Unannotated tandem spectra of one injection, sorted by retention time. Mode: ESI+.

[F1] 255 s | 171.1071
mz,intensity
55.056,470
57.035,31
67.056,46
69.072,195
72.047,999
79.056,48
83.088,627
89.074,891
89.942,58
93.073,216
95.088,38
107.089,241
107.953,41
111.047,59
111.084,725
125.100,515
148.981,49
153.095,138

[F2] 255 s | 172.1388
mz,intensity
55.056,115
59.051,34
67.056,749
71.051,36
71.931,62
81.072,120
83.088,75
85.067,34
89.073,42
89.943,175
91.057,41
95.088,70
107.954,103
109.104,999
111.084,65
112.087,48
119.089,48
125.965,51
130.970,147
137.100,69
148.981,291
155.112,155

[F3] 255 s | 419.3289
mz,intensity
57.072,494
71.088,999
85.104,502
88.953,43
93.074,41
121.032,93
126.875,42
127.152,101
149.028,825
244.053,59
267.072,131

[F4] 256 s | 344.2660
mz,intensity
55.056,46
72.083,586
80.093,15
86.099,999
93.867,17
107.089,23
117.971,18
132.106,21
139.080,18
142.935,28
185.171,464
201.018,20
213.166,336
245.193,61

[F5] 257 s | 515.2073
mz,intensity
70.067,48
77.041,26
91.057,37
93.073,39
103.058,45
121.069,391
123.048,999
129.074,128
131.053,44
131.090,28
139.043,79
141.074,72
149.064,477
157.070,143
159.085,56
160.056,42
161.065,57
167.075,27
169.070,34
175.081,243
187.081,93
205.092,656

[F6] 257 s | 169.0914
mz,intensity
53.041,28
54.961,20
67.057,31
79.057,131
80.935,19
81.072,565
82.935,18
83.051,17
95.089,40
98.100,25
103.011,23
109.068,999
109.104,24
111.047,217
123.084,410
127.079,70
151.080,31
169.091,55

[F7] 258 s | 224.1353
mz,intensity
53.041,22
58.067,148
60.083,81
77.041,33
79.056,236
91.057,180
93.073,648
95.052,52
103.057,29
105.048,19
113.967,66
119.053,116
121.068,212
141.963,25
155.979,48
159.975,19
165.060,436
195.776,15
200.978,31
224.135,999

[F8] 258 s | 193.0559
mz,intensity
78.878,20
105.037,31
105.073,53
122.040,24
133.033,353
137.064,125
149.063,23
150.036,25
165.060,37
178.032,177
193.056,999

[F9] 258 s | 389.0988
mz,intensity
72.083,70
86.099,105
95.052,85
107.052,61
118.045,83
119.053,92
123.048,129
133.032,90
135.048,95
146.041,155
147.048,190
149.028,106
152.051,54
163.044,149
164.052,231
165.059,114
179.039,223
194.027,66
207.035,304
209.051,485
213.165,52
389.098,999

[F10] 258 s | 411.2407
mz,intensity
79.056,16
107.052,281
108.084,136
120.084,61
121.092,24
123.072,21
138.096,517
150.096,20
162.096,43
168.107,138
180.107,999
214.129,35
274.152,409
305.195,67
411.239,57

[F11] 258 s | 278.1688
mz,intensity
55.056,171
57.035,101
59.051,56
69.072,174
79.057,68
81.072,86
83.088,66
85.031,77
95.088,53
97.068,999
97.105,56
101.063,178
109.068,139
115.079,784
123.084,136
125.064,349
125.100,70
143.074,140
169.092,92
171.107,52
189.118,140
215.134,104

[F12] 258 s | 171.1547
mz,intensity
55.056,427
69.072,205
71.931,72
72.047,999
79.057,38
81.072,36
83.088,599
89.074,857
89.943,133
93.073,236
95.052,48
97.068,36
100.115,41
107.089,141
107.939,34
107.954,77
111.084,695
125.100,525
130.970,133
148.981,257
153.095,131
171.154,912

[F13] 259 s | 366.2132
mz,intensity
53.972,19
60.046,214
65.016,21
81.072,27
86.099,746
87.058,183
97.068,23
103.057,25
120.084,300
123.085,23
128.111,91
166.091,155
173.134,999
201.130,406
207.118,36
264.803,22

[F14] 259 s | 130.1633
mz,intensity
54.032,13
57.072,84
71.931,31
74.026,133
74.099,108
78.001,15
84.047,27
84.083,49
86.099,27
87.007,124
88.115,422
89.943,17
102.095,23
107.954,24
130.163,999

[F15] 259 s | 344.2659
mz,intensity
55.056,69
72.083,869
74.946,34
86.099,999
132.106,38
185.170,640
213.166,407
231.179,41
245.193,70

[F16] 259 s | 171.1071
mz,intensity
55.056,438
69.072,189
72.047,999
79.056,44
83.052,38
83.088,494
87.103,30
89.074,735
89.943,43
93.073,254
98.921,34
107.089,174
111.048,34
111.084,830
125.100,478
130.970,37
148.981,102
153.095,127

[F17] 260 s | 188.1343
mz,intensity
55.056,134
62.953,49
69.072,140
83.088,290
93.073,260
102.918,55
107.089,105
111.084,999
125.100,979
153.096,431
171.107,172

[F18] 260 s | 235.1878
mz,intensity
55.020,15
58.067,30
86.099,999
95.052,17
118.069,70
120.084,24
129.859,14
141.059,46
145.080,78
146.089,17
146.100,21
147.096,280
161.112,88
164.087,13
173.076,111
189.108,111
191.087,501
202.080,26
216.242,16
217.104,515
235.188,256

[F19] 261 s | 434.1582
mz,intensity
57.072,106
70.067,71
71.088,174
79.057,74
85.104,98
86.099,114
88.042,180
97.067,56
121.032,65
133.068,54
135.048,84
146.041,102
147.049,94
149.028,153
163.044,142
164.052,196
165.059,133
179.039,122
207.035,171
209.051,201
347.803,56
389.098,999

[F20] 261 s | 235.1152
mz,intensity
55.020,195
55.056,20
58.067,39
67.056,122
86.062,17
86.099,999
95.052,344
97.032,23
107.052,159
111.017,14
111.047,32
123.048,195
129.059,100
141.059,598
145.037,14
145.080,26
147.096,73
159.070,26
161.112,22
189.108,31
191.087,124
217.105,107

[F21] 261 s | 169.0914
mz,intensity
63.899,19
67.056,30
69.035,34
79.057,111
81.072,586
95.089,35
99.083,32
109.068,999
111.048,182
123.084,320
123.121,25
127.079,58
151.079,34
169.091,73

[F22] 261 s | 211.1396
mz,intensity
55.020,178
55.056,114
67.056,81
79.057,98
81.036,259
81.072,164
83.052,170
83.088,92
91.057,94
93.073,102
95.052,98
95.088,92
97.068,999
105.073,123
109.068,166
111.084,86
119.089,81
123.084,100
147.121,91
175.116,193
193.128,200
211.139,415

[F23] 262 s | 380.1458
mz,intensity
57.035,166
67.056,185
79.056,209
81.072,227
86.099,177
95.088,180
97.068,207
107.052,381
111.048,262
120.084,238
123.084,182
135.048,453
139.043,949
147.048,197
155.112,220
163.044,142
165.060,158
181.055,999
291.204,254
299.101,256
309.214,175
345.106,295

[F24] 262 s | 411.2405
mz,intensity
79.057,13
107.052,161
108.084,66
120.084,53
121.092,20
123.071,10
138.096,282
162.096,28
168.107,70
180.107,999
214.129,16
274.152,211
305.195,84
411.239,51

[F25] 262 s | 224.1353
mz,intensity
53.040,15
58.067,144
60.083,83
71.051,72
77.041,26
79.057,211
91.057,204
93.073,706
95.052,57
99.047,34
103.057,29
105.048,38
113.967,54
114.952,18
119.053,96
121.068,244
126.026,99
155.980,20
165.060,381
200.977,24
206.054,17
224.135,999

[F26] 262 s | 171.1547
mz,intensity
55.056,553
69.072,252
69.089,33
71.931,66
72.047,999
80.984,38
83.088,541
84.973,37
89.074,863
89.943,168
93.073,309
102.960,35
107.089,255
107.953,57
111.047,51
111.084,957
125.100,542
130.970,151
148.982,211
153.096,130
160.198,33
171.154,977

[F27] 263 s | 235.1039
mz,intensity
53.041,14
55.020,298
55.056,28
58.067,16
67.056,190
68.999,22
69.036,22
86.099,479
95.052,538
97.031,34
99.011,22
105.048,15
107.052,255
111.047,33
121.068,19
123.048,320
129.059,230
141.059,999
149.065,13
159.070,59
217.092,25
235.103,382

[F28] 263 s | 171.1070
mz,intensity
55.056,387
69.072,228
70.944,31
72.047,999
83.088,517
89.074,983
89.942,49
93.073,323
107.089,290
111.048,63
111.084,927
120.909,32
125.100,645
130.970,65
148.981,132
153.096,114

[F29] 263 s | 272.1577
mz,intensity
50.904,42
81.072,54
109.068,149
111.047,999
121.105,175
123.120,125
139.116,131
149.101,125
167.112,611
173.101,151
177.096,60
191.111,76
209.123,192
219.109,155
225.880,52
237.118,165
255.131,594

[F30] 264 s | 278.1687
mz,intensity
55.056,193
67.056,101
71.015,182
81.072,113
83.088,97
97.068,461
97.104,184
101.063,115
107.089,135
109.104,123
111.084,95
115.079,380
125.064,105
125.100,214
133.105,177
153.095,150
171.106,123
179.112,141
197.123,743
215.134,999
225.119,170
243.130,135

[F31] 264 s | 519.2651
mz,intensity
70.067,23
94.068,36
97.947,24
107.052,122
120.084,42
123.048,196
136.080,65
138.096,356
154.091,100
179.100,37
188.969,26
200.113,57
212.113,58
254.125,58
260.136,53
272.136,999
276.131,51
288.132,46
382.176,329
397.224,26
421.193,23
519.266,123

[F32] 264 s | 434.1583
mz,intensity
57.072,80
71.088,87
85.104,94
95.052,52
95.089,54
118.045,54
119.053,40
123.048,59
146.040,150
147.048,76
149.028,170
152.051,37
163.044,162
164.052,257
165.060,76
179.040,73
181.055,41
207.035,127
209.051,459
237.275,36
359.088,48
389.098,999

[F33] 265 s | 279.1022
mz,intensity
57.072,36
67.056,24
81.072,38
95.052,20
97.068,31
97.104,22
115.079,31
121.032,27
123.084,21
135.085,28
149.028,680
157.106,20
173.056,44
179.216,22
179.963,22
197.123,31
198.127,50
201.052,277
215.133,68
216.138,57
219.063,366
279.102,999

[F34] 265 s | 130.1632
mz,intensity
57.072,69
59.887,21
71.932,28
74.026,193
74.099,138
78.001,30
84.047,29
84.083,58
85.068,20
87.007,143
88.115,507
89.943,27
90.950,19
103.058,20
107.953,26
113.967,24
130.163,999

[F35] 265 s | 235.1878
mz,intensity
55.020,358
55.056,32
58.067,21
67.056,208
68.999,27
69.036,33
86.099,568
95.052,554
97.031,30
99.011,20
105.048,14
107.052,269
111.047,37
121.068,23
123.048,330
129.059,231
141.059,999
149.064,11
159.070,65
217.091,47
218.116,12
235.188,132

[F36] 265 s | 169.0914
mz,intensity
53.074,33
53.960,30
55.056,39
67.056,66
69.036,58
71.015,38
79.057,121
81.072,627
83.088,55
95.088,40
99.084,63
109.068,999
109.104,47
111.047,300
111.084,65
123.084,490
127.079,84
141.141,36
151.081,44
169.091,89

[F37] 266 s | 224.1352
mz,intensity
58.067,115
60.083,101
77.041,26
79.057,229
91.057,172
93.073,658
95.052,47
99.047,14
103.057,22
105.048,21
113.967,54
119.053,88
121.069,216
126.026,28
131.978,18
141.962,19
155.979,21
159.974,38
165.060,426
200.978,30
224.135,999

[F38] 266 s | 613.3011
mz,intensity
70.067,94
95.089,100
105.073,143
107.089,133
119.089,96
126.026,811
133.105,126
157.106,144
159.121,114
171.122,128
199.154,151
208.070,112
209.139,242
211.155,105
213.170,104
227.150,133
319.251,212
337.262,361
462.281,999
480.290,597
498.302,390
516.314,159

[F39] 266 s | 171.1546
mz,intensity
51.981,32
55.056,452
69.072,248
72.047,999
79.057,47
83.088,508
89.074,882
89.943,148
92.917,32
93.073,254
100.115,45
107.089,178
107.954,86
111.047,45
111.084,628
125.100,462
125.965,44
130.970,164
135.085,40
148.981,270
153.096,120
171.154,818

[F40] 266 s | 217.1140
mz,intensity
55.056,314
59.051,49
67.056,65
69.072,31
83.052,526
85.042,35
87.047,64
89.026,56
89.062,140
99.047,42
101.063,203
111.047,999
113.063,55
127.079,75
129.059,159
155.075,807
162.876,46
170.063,40
173.086,791
199.102,112
217.114,742

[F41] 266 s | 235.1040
mz,intensity
55.020,163
55.056,26
58.067,32
67.056,121
79.057,15
86.099,999
95.052,255
97.031,19
107.052,154
111.047,40
123.048,169
129.059,105
141.059,571
155.075,32
156.079,21
159.070,43
174.090,21
208.802,14
217.092,22
217.113,21
218.117,47
235.103,189

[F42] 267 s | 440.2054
mz,intensity
69.036,24
91.057,38
97.031,35
107.053,11
119.053,102
123.048,27
147.048,999
165.059,23
291.096,12
309.106,178

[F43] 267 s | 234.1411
mz,intensity
55.056,106
56.059,26
83.052,145
89.062,88
97.068,51
101.063,94
111.047,424
129.058,78
155.075,368
173.086,413
199.102,116
217.114,999

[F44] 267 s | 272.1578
mz,intensity
81.072,57
101.063,50
109.068,131
111.047,999
121.105,111
123.084,31
123.120,47
127.079,33
131.089,24
136.148,22
139.116,106
149.101,48
167.112,415
173.101,67
191.112,47
201.097,27
209.124,145
212.112,22
219.108,47
237.119,116
255.130,444
272.160,43

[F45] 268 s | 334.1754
mz,intensity
69.072,30
81.072,36
91.057,22
95.052,46
97.068,47
101.062,21
105.073,67
107.052,651
109.068,35
117.052,22
133.069,688
137.100,25
145.069,323
159.085,42
161.065,120
179.075,75
187.081,206
205.093,185
213.118,54
239.113,67
263.114,141
281.125,999

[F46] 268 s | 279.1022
mz,intensity
57.072,24
71.029,18
95.052,25
97.068,20
121.044,25
144.019,19
149.028,617
173.057,68
201.053,318
219.064,386
279.102,999

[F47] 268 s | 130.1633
mz,intensity
57.072,61
59.958,14
67.056,18
71.932,32
74.026,178
74.099,95
78.001,39
84.047,26
84.083,36
85.067,40
86.099,27
87.007,137
88.115,409
89.942,31
130.163,999

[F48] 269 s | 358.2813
mz,intensity
53.937,16
65.911,17
69.072,37
86.099,999
93.053,18
123.012,20
199.186,302
208.148,20
222.879,17
227.182,175
245.192,68

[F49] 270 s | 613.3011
mz,intensity
81.072,96
93.073,116
95.089,92
105.073,103
107.089,119
119.089,128
126.026,686
133.105,98
157.106,131
159.121,148
199.154,97
208.070,150
209.138,224
213.170,117
227.151,174
227.186,96
319.251,215
337.262,350
462.281,999
480.293,493
498.302,372
516.315,204

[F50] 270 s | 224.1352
mz,intensity
50.946,14
53.040,29
58.067,129
60.083,91
68.934,13
79.057,220
91.057,208
93.073,690
95.052,50
103.057,26
105.048,31
113.967,50
114.952,18
119.053,77
121.068,248
141.963,34
155.978,22
159.974,20
165.060,383
177.962,18
200.978,17
224.135,999

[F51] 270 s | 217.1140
mz,intensity
55.056,411
67.056,72
83.052,648
83.113,55
89.062,260
95.088,83
101.063,230
111.047,822
113.063,86
129.058,147
155.075,924
173.086,999
199.102,114
217.113,935

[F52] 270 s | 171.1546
mz,intensity
55.056,272
69.072,119
71.931,54
72.047,999
83.088,375
89.074,862
89.943,121
93.073,81
100.115,32
107.089,124
107.954,46
111.047,41
111.084,313
125.100,198
130.970,120
148.981,202
153.095,84
171.154,954

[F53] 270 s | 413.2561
mz,intensity
55.056,34
79.057,29
83.088,51
97.031,43
107.052,247
108.084,37
113.027,129
122.100,771
125.027,103
126.095,64
153.023,138
164.112,127
165.023,108
180.108,30
182.123,999
247.188,192
271.068,49
277.042,314
289.200,47
307.211,650
395.088,53
413.256,174

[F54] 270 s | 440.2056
mz,intensity
68.036,28
81.928,31
85.031,37
86.099,96
91.056,38
91.118,28
102.134,33
107.052,52
119.053,120
123.047,68
147.049,999
165.060,40
234.097,89
292.105,83
296.361,36
309.107,103
319.336,34
334.187,45
344.062,32
402.335,38

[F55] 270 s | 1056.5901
mz,intensity
70.067,999
72.083,242
84.047,66
86.099,203
102.058,98
127.090,271
141.106,36
155.086,562
185.170,34
186.129,94
187.076,61
197.134,56
215.146,27
256.137,85
284.132,485
300.165,28
369.222,68
397.219,97
496.290,35
610.332,26
709.406,27
843.468,93

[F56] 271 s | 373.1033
mz,intensity
86.099,92
91.057,53
95.052,146
107.052,92
119.052,66
123.048,239
130.045,53
133.033,104
137.064,113
147.049,163
148.056,245
149.027,73
149.064,106
151.044,76
161.028,103
163.044,84
179.039,152
207.035,340
209.051,213
219.035,129
343.091,308
373.102,999

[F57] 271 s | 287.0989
mz,intensity
91.057,88
95.052,70
113.063,61
119.053,77
147.048,399
156.117,52
167.039,593
287.099,999

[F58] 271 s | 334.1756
mz,intensity
79.057,32
97.068,56
99.047,26
101.063,21
105.073,63
107.052,454
109.068,22
113.063,19
123.084,31
133.069,569
145.069,205
159.085,24
161.065,150
179.076,50
187.081,170
205.092,136
221.104,19
235.119,21
239.114,58
263.114,123
281.125,999
299.135,18

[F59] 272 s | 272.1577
mz,intensity
81.072,66
97.068,33
101.062,24
109.068,101
111.047,999
115.042,25
121.105,129
123.121,122
127.080,23
139.116,103
145.106,26
149.101,64
167.112,451
173.101,32
201.098,33
202.164,24
204.834,24
209.123,164
212.113,30
219.108,82
237.119,113
255.130,410

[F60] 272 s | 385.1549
mz,intensity
79.056,13
81.072,16
96.084,49
110.100,13
120.084,53
121.092,33
124.079,247
134.101,18
136.116,11
138.095,76
162.096,24
180.107,999
303.179,377

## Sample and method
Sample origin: Mus musculus
Instrument: Q Exactive
Project: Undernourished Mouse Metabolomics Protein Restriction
